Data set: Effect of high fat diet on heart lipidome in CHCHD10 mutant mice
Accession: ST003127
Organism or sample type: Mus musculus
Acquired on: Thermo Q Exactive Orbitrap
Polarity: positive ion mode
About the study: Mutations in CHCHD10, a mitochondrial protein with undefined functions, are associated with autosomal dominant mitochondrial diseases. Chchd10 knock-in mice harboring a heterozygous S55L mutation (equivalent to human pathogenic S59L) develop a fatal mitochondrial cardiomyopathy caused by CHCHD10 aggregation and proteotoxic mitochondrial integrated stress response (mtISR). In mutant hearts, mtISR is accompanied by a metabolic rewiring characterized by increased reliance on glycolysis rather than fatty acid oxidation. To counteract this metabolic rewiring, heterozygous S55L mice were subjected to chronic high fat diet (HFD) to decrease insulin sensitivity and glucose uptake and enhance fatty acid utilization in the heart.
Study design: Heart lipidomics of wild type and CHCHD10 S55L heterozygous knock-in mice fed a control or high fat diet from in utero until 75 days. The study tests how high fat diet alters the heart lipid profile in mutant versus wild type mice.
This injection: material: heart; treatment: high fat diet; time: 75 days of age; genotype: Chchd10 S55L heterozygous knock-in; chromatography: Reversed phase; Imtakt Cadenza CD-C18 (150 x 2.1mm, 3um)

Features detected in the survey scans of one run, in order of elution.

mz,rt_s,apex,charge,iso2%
760.5610,926,3.0e5,-,-
940.5204,927,2.9e5,-,-
372.3184,928,9.9e5,-,-
688.4885,928,4.4e5,1,-
839.5416,928,3.1e5,-,-
747.5157,929,5.0e6,1,12
882.5978,929,4.2e6,1,19
715.5743,929,7.8e5,1,-
468.5131,929,3.1e5,-,-
757.5274,929,3.0e5,-,-
1046.6581,930,7.5e5,1,-
569.3626,930,7.4e5,1,-
724.6296,930,5.3e5,1,-
664.5270,930,2.8e5,-,-
576.4663,932,1.4e6,1,-
791.4780,932,1.3e6,1,-
785.4678,932,1.1e6,1,16
910.5452,932,5.1e5,-,-
1024.6746,932,3.5e5,1,-
313.2727,932,3.3e5,-,-
720.4951,933,1.8e6,1,13
904.5879,933,1.6e6,1,20
741.5547,933,1.3e6,1,-
627.5336,933,1.2e6,1,12
632.5272,933,1.1e6,1,9
887.5602,933,6.6e5,1,-
742.4757,933,4.7e5,1,-
553.3886,934,2.4e6,1,-
1197.7446,934,2.0e6,1,8
618.5108,934,7.6e5,1,-
1167.7014,934,6.7e5,1,49
750.5041,934,4.0e5,1,-
909.5450,935,7.7e5,-,-
718.5364,935,3.4e5,-,-
604.4966,935,2.8e5,1,-
890.5733,936,1.7e6,1,-
895.5293,936,1.2e6,1,15
564.4281,936,1.2e6,-,-
569.3839,936,6.2e5,1,-
592.4599,936,5.3e5,1,-
971.5766,936,4.6e5,1,-
589.4602,936,3.9e5,1,-
601.5181,937,2.4e6,1,8
613.5181,937,1.8e6,1,10
790.5596,937,1.8e6,1,-
814.5358,939,2.0e6,1,-
788.5568,939,1.5e6,1,-
795.5134,939,1.3e6,1,-
773.5322,939,5.3e5,1,-
585.3580,939,4.1e5,1,-
836.5133,939,4.0e5,1,-
794.5667,940,6.2e6,1,16
816.5879,940,3.0e6,1,17
728.6028,940,1.1e6,1,12
710.5919,940,5.9e5,1,-
1163.7392,940,5.7e5,1,34
890.6519,940,5.4e5,1,20
548.5394,940,5.1e5,1,-
714.5056,941,2.5e6,1,10
822.5979,941,5.0e5,-,-
777.6104,941,4.1e5,1,-
565.4313,941,3.5e5,-,-
787.6030,941,3.0e5,-,-
802.4764,942,2.4e6,1,18
799.5154,942,1.2e6,1,15
808.4844,942,1.0e6,1,-
793.5082,942,8.8e5,-,-
810.5301,942,8.6e5,1,-
736.4866,942,5.0e5,1,-
832.5172,942,3.3e5,-,-
623.5022,943,5.4e5,1,-
740.5576,944,2.4e6,-,-
754.5492,944,2.0e6,-,-
730.5359,944,1.5e6,-,-
826.5943,946,1.1e6,1,21
880.5808,946,9.3e5,1,-
794.5103,946,8.2e5,-,-
750.5625,946,6.5e5,1,-
813.4989,946,5.0e5,1,-
714.5413,946,4.4e5,1,-
429.3716,946,3.9e5,1,-
821.5835,946,3.8e5,-,-
786.6007,946,3.6e5,-,-
742.5655,946,3.5e5,-,-
797.5282,947,3.4e6,1,-
371.3150,948,3.7e6,-,-
775.5460,948,2.4e6,-,-
892.5694,948,8.4e5,1,-
800.5766,948,4.0e5,1,-
876.6211,948,2.8e5,-,-
339.2885,949,5.3e6,1,-
792.5737,949,3.6e6,1,-
812.5145,949,1.0e6,-,-
764.5520,949,8.6e5,-,-
890.6341,949,5.8e5,1,-
819.5101,949,4.6e5,-,-
760.4859,949,3.7e5,-,-
926.5703,949,3.3e5,-,-
772.5361,949,2.9e5,-,-
790.5362,950,5.8e6,1,-
870.5376,950,4.5e6,1,24
776.5546,950,2.1e6,-,-
766.5704,950,1.8e6,-,-
939.5413,950,1.6e6,1,-
832.6657,950,1.5e6,-,-
832.5175,950,1.1e6,-,-
832.6477,950,1.0e6,-,-
833.5029,950,8.5e5,1,-
734.5753,950,7.7e5,-,-
922.5498,950,5.1e5,1,-
850.5941,950,2.8e5,-,-
690.5405,951,5.4e5,-,-
738.5035,953,2.0e6,1,-
462.1455,954,3.2e6,-,-
913.5232,954,2.7e6,1,25
896.5321,955,1.7e6,1,-
447.1158,955,9.0e5,-,-
852.6139,955,4.7e5,-,-
445.1191,956,3.5e6,-,-
825.5375,956,1.3e6,2,-
429.0881,956,1.2e6,-,-
464.1433,956,1.1e6,-,-
836.5390,956,1.0e6,1,-
463.1466,957,1.1e6,-,-
767.5746,957,8.9e5,-,-
961.6733,957,8.4e5,-,-
601.5191,958,1.8e6,1,-
790.5733,960,4.6e6,1,-
829.0543,960,2.3e6,1,-
446.1192,960,1.5e6,-,-
890.5221,960,1.0e6,-,-
828.5165,960,8.2e5,-,-
863.5558,960,7.4e5,-,-
430.0885,960,3.4e5,-,-
817.5590,961,1.4e6,2,-
422.7613,961,1.0e6,-,-
806.7132,962,1.5e6,-,-
569.5402,964,2.2e6,-,-
896.5661,967,1.8e6,-,-
627.5344,967,1.1e6,-,-
816.5884,967,7.2e5,-,-
340.3565,967,7.2e5,-,-
730.5354,967,6.9e5,-,-
911.5610,968,4.6e6,1,25
814.5356,968,1.4e6,1,-
480.5488,968,1.2e6,1,-
864.6187,968,9.1e5,-,-
802.5945,969,2.2e6,1,-
716.5585,969,1.3e6,1,-
904.5890,969,1.3e6,-,-
599.5023,969,1.2e6,1,-
391.2836,969,8.6e5,-,-
926.2685,969,7.9e5,-,-
777.5335,969,5.2e5,-,-
797.5256,969,3.7e5,-,-
575.5030,969,3.5e5,-,-
773.5763,969,3.4e5,-,-
933.5440,970,3.7e6,1,20
764.5544,970,2.9e6,1,-
914.5336,970,8.7e5,1,-
341.3043,970,3.9e5,-,-
870.5372,971,2.6e6,1,28
778.4772,971,1.2e6,1,-
784.4855,971,7.8e5,1,-
776.5813,971,6.9e5,1,-
947.5747,971,5.9e5,1,-
929.5005,971,4.5e5,-,-
1004.5613,971,3.6e5,-,-
625.5163,971,2.9e5,-,-
922.5804,972,1.5e6,1,-
696.4939,972,1.0e6,-,-
888.5683,972,5.8e5,1,-
794.5085,973,5.2e6,1,15
913.5251,973,1.6e6,-,-
714.5063,973,1.4e6,1,-
884.6110,973,1.3e6,1,18
882.5953,973,8.0e5,-,-
810.4780,973,8.0e5,1,-
939.5405,973,7.0e5,-,-
909.5476,973,5.0e5,-,-
890.6335,973,3.7e5,-,-
850.6026,973,3.5e5,1,-
816.4874,975,5.6e5,1,-
632.5286,975,2.9e5,-,-
778.5731,976,2.1e6,1,-
840.5506,976,1.5e6,1,-
553.3885,976,4.0e5,-,-
718.5832,976,3.0e5,-,-
828.6074,977,1.2e6,1,-
777.0552,977,4.5e5,-,-
718.5355,977,4.2e5,-,-
862.5319,977,3.8e5,-,-
792.5888,978,5.9e6,1,9
728.5179,978,4.5e6,1,23
744.4935,978,1.0e6,1,-
862.6217,978,6.0e5,1,-
786.5976,978,5.6e5,1,-
786.5309,978,3.6e5,-,-
743.5315,979,1.8e6,-,-
810.5358,979,1.2e6,1,-
726.0575,979,1.2e6,-,-
912.6365,979,6.5e5,1,-
1128.8352,979,6.2e5,-,-
804.5894,979,4.7e5,-,-
768.5480,979,4.5e5,-,-
881.5826,979,3.6e5,-,-
824.6161,979,3.4e5,-,-
794.5664,980,3.1e6,1,-
793.5456,980,1.2e6,-,-
1076.8410,980,1.2e6,2,-
730.0294,980,5.7e5,-,-
816.5480,980,5.7e5,-,-
722.5469,980,5.7e5,2,-
522.5967,982,1.8e6,1,-
861.6094,982,8.3e5,-,-
976.7646,982,4.1e5,1,-
802.4907,983,6.0e5,-,-
690.5413,983,3.9e5,-,-
796.5834,984,2.9e6,1,-
752.5206,984,1.0e6,1,-
818.6053,984,7.9e5,-,-
787.5250,984,6.3e5,-,-
817.5513,984,3.7e5,-,-
880.5063,985,1.3e6,1,-
721.5841,985,6.2e5,-,-
704.4770,985,5.3e5,-,-
685.5648,985,4.3e5,-,-
722.5105,986,6.3e5,-,-
874.4945,987,2.3e6,1,-
651.5336,989,5.8e6,1,11
760.6255,989,3.3e6,1,22
746.5123,989,2.5e6,1,-
752.5563,989,1.5e6,-,-
766.5721,990,3.3e6,1,-
866.6236,990,8.4e5,-,-
894.5822,990,3.5e5,-,-
754.5329,991,1.6e6,-,-
820.5213,992,5.4e6,1,17
740.5565,992,1.0e6,-,-
577.5173,993,4.1e6,1,-
784.5127,994,1.9e6,-,-
850.5577,995,1.7e6,-,-
342.3076,998,1.4e6,-,-
989.6847,999,1.8e6,-,-
864.5681,999,1.7e6,-,-
603.2915,999,1.6e6,-,-
583.3231,1000,2.5e6,-,-
361.2730,1000,1.5e6,-,-
809.6870,1000,1.5e6,-,-
808.6458,1001,5.9e6,1,-
820.5820,1001,4.8e6,1,-
341.3042,1001,4.7e6,-,-
645.5439,1001,4.0e6,1,-
911.5499,1001,2.3e6,-,-
813.5974,1001,1.4e6,-,-
846.5402,1001,5.8e5,-,-
988.6816,1002,2.9e6,-,-
904.5137,1002,2.0e6,-,-
925.5156,1003,2.6e6,-,-
872.5626,1003,1.4e6,-,-
869.5525,1003,6.5e5,-,-
734.5101,1005,2.0e6,1,-
768.5889,1005,1.7e6,-,-
884.6157,1005,1.6e6,-,-
974.6686,1005,1.4e6,-,-
910.5469,1006,6.2e6,-,-
830.5651,1006,3.7e6,1,-
786.5017,1007,6.1e6,1,-
898.5784,1007,3.9e6,1,-
913.5786,1007,3.8e6,1,-
876.5716,1007,3.4e6,1,-
865.6401,1007,1.7e6,-,-
926.5196,1007,1.5e6,-,-
531.4067,1008,2.0e6,-,-
861.6180,1008,9.4e5,-,-
817.5539,1009,1.3e6,-,-
762.5263,1009,1.3e6,-,-
649.5174,1010,5.5e6,1,-
891.6551,1010,1.1e6,-,-
391.2837,1010,9.3e5,-,-
828.4905,1011,1.3e6,-,-
774.5430,1013,2.4e6,-,-
742.5744,1014,1.8e6,-,-
722.5118,1015,2.0e6,-,-
723.5151,1016,1.7e6,-,-
796.5252,1017,3.5e6,-,-
885.5466,1021,2.7e6,-,-
551.5024,1022,1.6e6,-,-
846.5977,1024,2.3e6,-,-
886.5488,1024,1.7e6,-,-
700.2324,1025,1.9e6,-,-
770.5657,1026,1.1e6,-,-
771.5139,1028,4.1e6,1,-
822.5419,1029,3.8e6,1,27
826.5600,1029,1.7e6,1,-
834.5268,1029,1.6e6,-,-
907.5928,1029,1.0e6,-,-
860.5436,1030,1.1e6,-,-
799.5481,1031,9.1e5,-,-
727.5731,1032,2.2e6,1,-
804.5490,1032,1.6e6,1,-
909.5438,1032,1.6e6,1,-
532.4106,1032,9.5e5,-,-
842.6369,1032,8.8e5,-,-
1090.7553,1032,6.8e5,-,-
641.3028,1033,8.0e5,-,-
391.2834,1033,7.7e5,-,-
734.5624,1033,6.7e5,-,-
724.5287,1034,3.1e6,1,-
833.5871,1034,3.1e6,-,-
778.4750,1034,1.6e6,-,-
690.5076,1034,1.3e6,1,-
774.5436,1034,9.6e5,-,-
599.5030,1036,5.6e6,1,-
793.5578,1036,4.6e6,1,-
814.5697,1036,2.2e6,1,-
820.5468,1036,1.8e6,1,-
810.5194,1036,1.7e6,1,-
768.5889,1036,9.1e5,-,-
781.6221,1036,6.7e5,-,-
710.5122,1037,1.4e6,1,-
841.6412,1037,9.7e5,-,-
846.5419,1038,1.8e6,1,-
668.6191,1038,1.8e6,1,-
698.5103,1038,9.9e5,-,-
690.5419,1039,2.4e6,1,-
778.5354,1039,2.0e6,1,-
682.5594,1039,1.2e6,-,-
700.5712,1040,2.0e6,1,-
861.6201,1041,3.5e6,1,-
804.4934,1041,1.8e6,-,-
499.5205,1041,1.1e6,-,-
653.5495,1044,5.8e6,1,-
749.6153,1044,5.4e6,1,-
850.5564,1044,2.0e6,-,-
867.6553,1044,1.9e6,1,-
651.5328,1044,8.4e5,-,-
913.5774,1045,3.2e6,1,-
785.5109,1045,2.5e6,-,-
785.6623,1045,2.5e6,-,-
492.4767,1046,9.4e5,-,-
603.5090,1046,4.5e5,-,-
775.5918,1047,3.6e6,1,-
898.5794,1047,1.1e6,-,-
851.5621,1047,8.5e5,-,-
751.5996,1048,1.4e6,-,-
749.5793,1048,9.2e5,-,-
739.5726,1049,6.5e5,-,-
804.5869,1051,3.8e6,1,11
738.6217,1051,1.0e6,-,-
576.5707,1052,1.4e6,-,-
927.5321,1052,1.3e6,1,-
998.2876,1052,6.2e5,-,-
814.5723,1053,3.1e6,-,-
818.5666,1053,1.9e6,1,-
856.5722,1053,1.9e6,1,-
757.6372,1053,1.8e6,-,-
918.6862,1053,1.2e6,1,-
554.4776,1053,8.7e5,-,-
999.2887,1053,7.0e5,-,-
844.6186,1053,6.3e5,-,-
826.5581,1053,3.2e5,-,-
594.5813,1053,2.8e5,-,-
738.5040,1054,6.0e6,1,-
774.5896,1054,3.5e6,-,-
641.5502,1054,1.4e6,1,-
1191.7724,1054,1.3e6,-,-
901.5797,1054,8.9e5,-,-
842.5687,1054,8.1e5,-,-
339.2888,1054,6.2e5,-,-
531.4070,1055,2.3e6,-,-
918.6066,1055,2.0e6,1,-
586.4374,1055,1.2e6,1,-
754.4777,1055,1.1e6,1,-
388.3418,1055,9.3e5,-,-
780.5883,1056,7.0e5,1,-
341.3046,1056,5.7e5,-,-
604.4942,1056,5.4e5,-,-
786.4815,1057,3.1e6,1,-
372.3186,1057,1.0e6,-,-
817.6414,1057,1.0e6,-,-
1192.7745,1057,8.1e5,-,-
494.5653,1057,5.7e5,-,-
849.6471,1059,3.4e6,1,20
537.5068,1059,1.2e6,-,-
848.6146,1059,7.6e5,-,-
707.5958,1059,6.9e5,-,-
607.5077,1061,6.2e6,1,13
518.4928,1061,4.4e6,1,-
886.6296,1061,2.8e6,1,-
508.2817,1061,2.6e6,-,-
882.5828,1061,2.1e6,1,-
364.2603,1061,1.6e6,-,-
781.5489,1061,1.2e6,-,-
747.6008,1062,3.9e6,-,-
748.4713,1062,3.3e6,1,-
536.5033,1062,2.8e6,-,-
860.5426,1062,2.1e6,-,-
526.2924,1062,2.0e6,1,-
788.4849,1062,7.4e5,-,-
